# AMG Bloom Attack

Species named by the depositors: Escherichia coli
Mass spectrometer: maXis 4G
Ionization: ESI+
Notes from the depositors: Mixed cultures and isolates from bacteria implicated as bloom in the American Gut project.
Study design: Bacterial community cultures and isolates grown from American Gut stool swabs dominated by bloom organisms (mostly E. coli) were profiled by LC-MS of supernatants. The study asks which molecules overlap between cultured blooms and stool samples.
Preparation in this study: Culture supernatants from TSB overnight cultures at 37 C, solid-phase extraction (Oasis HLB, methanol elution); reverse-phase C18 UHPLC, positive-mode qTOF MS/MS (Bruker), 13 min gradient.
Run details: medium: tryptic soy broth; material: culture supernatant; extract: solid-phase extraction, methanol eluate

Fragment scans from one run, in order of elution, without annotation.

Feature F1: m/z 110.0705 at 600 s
strong (>30%): 110.0695
medium (5-30%): 79.0005 88.0016 97.0097 98.0074 106.0126

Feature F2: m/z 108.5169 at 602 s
strong (>30%): 87.0032 96.0084 97.0082 106.0145
medium (5-30%): 86.0058 88.0028 90.9442 95.0110 95.9239 98.0082 99.0135
weak (<5%): 93.9541 94.9912

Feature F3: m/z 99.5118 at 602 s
strong (>30%): 88.0038 97.0092
medium (5-30%): 78.9964 98.0065
weak (<5%): 87.0046

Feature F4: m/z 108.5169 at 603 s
strong (>30%): 87.0029 96.0089
medium (5-30%): 77.9986 86.0070 88.0041 95.0126 97.0100 98.0120 105.0133 106.0140
weak (<5%): 82.9921 87.1049 93.9568 107.0160

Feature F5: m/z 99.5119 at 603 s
strong (>30%): 88.0040 97.0092
medium (5-30%): 87.0036 96.0079 98.0075
weak (<5%): 78.9996 89.0025

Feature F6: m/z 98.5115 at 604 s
strong (>30%): 87.0040 96.0089
medium (5-30%): 88.0034 97.0088
weak (<5%): 77.9966 90.0605 90.9483

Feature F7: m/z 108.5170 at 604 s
strong (>30%): 87.0040 96.0087
medium (5-30%): 77.9967 86.0073 95.0113 99.9468 105.0131
weak (<5%): 86.9808 97.0096 97.9974 98.0139 106.0124

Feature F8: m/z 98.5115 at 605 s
strong (>30%): 87.0032 96.0090
medium (5-30%): 97.0079
weak (<5%): 86.0055 90.9491

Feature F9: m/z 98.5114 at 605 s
strong (>30%): 87.0037 96.0083
medium (5-30%): 88.0029 90.9460 97.0088
weak (<5%): 86.0065 95.0124

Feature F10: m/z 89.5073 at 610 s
strong (>30%): 87.0042
medium (5-30%): 77.9984
weak (<5%): 86.0058

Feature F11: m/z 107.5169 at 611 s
strong (>30%): 86.0058 87.0037 95.0112 96.0096
medium (5-30%): 78.0024 88.9321 88.9524 89.9607 90.9064 97.0100 98.9429 104.0153

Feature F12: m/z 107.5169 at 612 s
strong (>30%): 86.0061 95.0116 96.0094
medium (5-30%): 77.0012 87.0016 87.0527 88.9487 98.0261
weak (<5%): 82.0646 85.1004 88.9308 97.9425

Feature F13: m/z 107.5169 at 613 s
strong (>30%): 86.0057 87.0041 95.0105 96.0110
medium (5-30%): 76.9994 85.0066 88.0057 88.9526 89.9396 90.9508 93.0209 95.0333 104.0172
weak (<5%): 84.0129

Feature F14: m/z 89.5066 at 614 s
strong (>30%): 87.0036
medium (5-30%): 77.9989 86.0057

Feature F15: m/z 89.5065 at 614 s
strong (>30%): 87.0035
medium (5-30%): 77.9972
weak (<5%): 86.0056

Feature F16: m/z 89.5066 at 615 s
strong (>30%): 87.0037
medium (5-30%): 86.0068
weak (<5%): 77.9978

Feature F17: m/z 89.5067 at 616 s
strong (>30%): 87.0040
weak (<5%): 77.9967 86.0062

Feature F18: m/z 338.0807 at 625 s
strong (>30%): 315.0667 331.1173
medium (5-30%): 83.9542 157.9863 159.9689 160.9787 171.9977 218.8660 225.8964 250.2002 258.9989 267.0456 269.0591 271.0711 272.0748 273.0762 282.8602 287.0846 289.8755 291.8724 295.0516 297.0589 306.7553 312.0494 316.0655 319.0681 319.8034 332.8318

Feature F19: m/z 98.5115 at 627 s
strong (>30%): 87.0026 96.0093
medium (5-30%): 78.0002 86.0085 97.0093
weak (<5%): 88.9519

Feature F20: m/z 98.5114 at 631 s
strong (>30%): 87.0047 96.0087
medium (5-30%): 77.0397 87.1106 90.9475
weak (<5%): 86.0054 90.9862

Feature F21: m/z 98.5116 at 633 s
strong (>30%): 87.0035 96.0092
medium (5-30%): 77.9953 88.0028 88.0659 90.9476 95.0113 96.0622 97.0109

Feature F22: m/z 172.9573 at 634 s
strong (>30%): 150.0135
medium (5-30%): 84.9573 89.9382 90.9065 98.9995 106.0244 109.0501 122.0123 125.9574 130.9650 131.9185 132.0022 132.1690 132.9760 139.0115 148.9741 149.9398 151.9353 154.9401 158.9964 167.9493

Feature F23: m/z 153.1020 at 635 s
strong (>30%): 153.0998
medium (5-30%): 80.0073 97.0285 109.0754 118.9426 123.0894 127.0158 128.0215 135.0886 136.0395 146.0280
weak (<5%): 90.9455 100.9433 107.9508 109.0235 113.9653 119.0194 119.9516 129.9715 131.9775 142.9753

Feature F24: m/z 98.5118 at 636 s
strong (>30%): 87.0038 96.0097
medium (5-30%): 77.9975 86.9121 89.0030 90.9444 95.9927 96.9983

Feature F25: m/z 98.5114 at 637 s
strong (>30%): 87.0042 96.0090
medium (5-30%): 77.9966
weak (<5%): 86.0073 96.0671

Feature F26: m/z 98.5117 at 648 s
strong (>30%): 87.0044 96.0075
medium (5-30%): 90.9478

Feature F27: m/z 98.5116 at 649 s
strong (>30%): 96.0097
medium (5-30%): 86.0082 87.0056 90.9325

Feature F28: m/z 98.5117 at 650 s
strong (>30%): 87.0027 96.0092
medium (5-30%): 77.9972 88.0147 88.0437 95.0111 96.1066
weak (<5%): 96.1252

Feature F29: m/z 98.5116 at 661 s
strong (>30%): 87.0031 96.0077
medium (5-30%): 90.9483 97.0099
weak (<5%): 77.9981

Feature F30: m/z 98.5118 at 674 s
strong (>30%): 87.0045 96.0091
medium (5-30%): 90.9470 98.5104

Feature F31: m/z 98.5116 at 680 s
strong (>30%): 87.0036 96.0081
medium (5-30%): 87.0592 90.9293 90.9471 91.9915 92.0333
weak (<5%): 88.9493

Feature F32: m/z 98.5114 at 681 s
strong (>30%): 87.0045 96.0068
medium (5-30%): 90.9482 95.0085

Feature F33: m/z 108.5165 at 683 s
strong (>30%): 87.0032 96.0090
medium (5-30%): 77.9968 86.0000 95.0084 98.0165 99.0210 104.0162 105.0019 105.0125
weak (<5%): 90.9013 90.9493

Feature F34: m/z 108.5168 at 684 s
strong (>30%): 87.0039 96.0078
medium (5-30%): 86.0060 87.0291 90.9013 92.0515 99.0121 99.9491 103.9943 105.0023

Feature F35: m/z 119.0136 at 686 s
strong (>30%): 76.9317 96.0094 96.9383 108.0089 110.9835 113.9608

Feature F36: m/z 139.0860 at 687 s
strong (>30%): 139.0881
medium (5-30%): 109.0770 109.1001
weak (<5%): 113.9645

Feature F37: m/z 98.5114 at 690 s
strong (>30%): 87.0039 96.0082
medium (5-30%): 90.9469 95.0112

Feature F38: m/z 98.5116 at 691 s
strong (>30%): 87.0036 96.0095
medium (5-30%): 77.9979 90.9476 97.0098

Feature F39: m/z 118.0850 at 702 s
strong (>30%): 118.0841
medium (5-30%): 94.9425 96.9411 99.9439 108.9194 112.9601
weak (<5%): 76.9333 96.9935 113.0213

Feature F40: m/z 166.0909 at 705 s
strong (>30%): 120.0801 124.0872
medium (5-30%): 83.0607 103.0481 111.0746 120.1093 125.0831 126.0567 139.0850 139.1199 149.0750

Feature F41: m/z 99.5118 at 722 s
strong (>30%): 88.0029 97.0092
medium (5-30%): 89.0205 95.9559 96.0088 97.9997
weak (<5%): 78.9986

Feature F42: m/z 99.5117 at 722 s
strong (>30%): 97.0091
medium (5-30%): 78.9998 87.0043 88.0054 96.0098
weak (<5%): 74.9393 88.9991

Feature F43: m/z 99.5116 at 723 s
strong (>30%): 88.0052 97.0085
medium (5-30%): 89.0024 90.9508
weak (<5%): 75.9338 79.0032 92.9467 96.0068

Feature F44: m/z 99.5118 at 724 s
strong (>30%): 88.0043 97.0087
medium (5-30%): 74.9375 76.9326 96.0088 98.0081
weak (<5%): 79.0003 96.9399

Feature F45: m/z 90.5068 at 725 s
strong (>30%): 80.4974 88.0034
medium (5-30%): 78.9935 87.0040 88.5014

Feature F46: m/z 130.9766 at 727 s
strong (>30%): 85.0070 86.0950 88.8963 97.0088 106.0141 108.0052 110.0207 111.0250 115.9614 116.9709 119.0105 120.0237
medium (5-30%): 82.0642 107.0193

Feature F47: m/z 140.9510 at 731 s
strong (>30%): 140.9507
medium (5-30%): 102.9482 104.9568 115.9633 117.9354 118.9404 119.9602 126.9741 131.9126 131.9683 134.9540

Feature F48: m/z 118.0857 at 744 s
strong (>30%): 118.0875
medium (5-30%): 76.9335 77.9225 94.9378 96.9915
weak (<5%): 103.9495

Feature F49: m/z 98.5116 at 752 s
strong (>30%): 87.0036 96.0092
medium (5-30%): 95.0143
weak (<5%): 77.9892 79.0182 82.9933 88.0216

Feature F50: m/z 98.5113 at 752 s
strong (>30%): 87.0038 96.0085
medium (5-30%): 77.9987 86.0063 90.9482
weak (<5%): 79.0199 87.1013

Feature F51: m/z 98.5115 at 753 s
strong (>30%): 87.0032 96.0095
medium (5-30%): 95.0108
weak (<5%): 77.0012
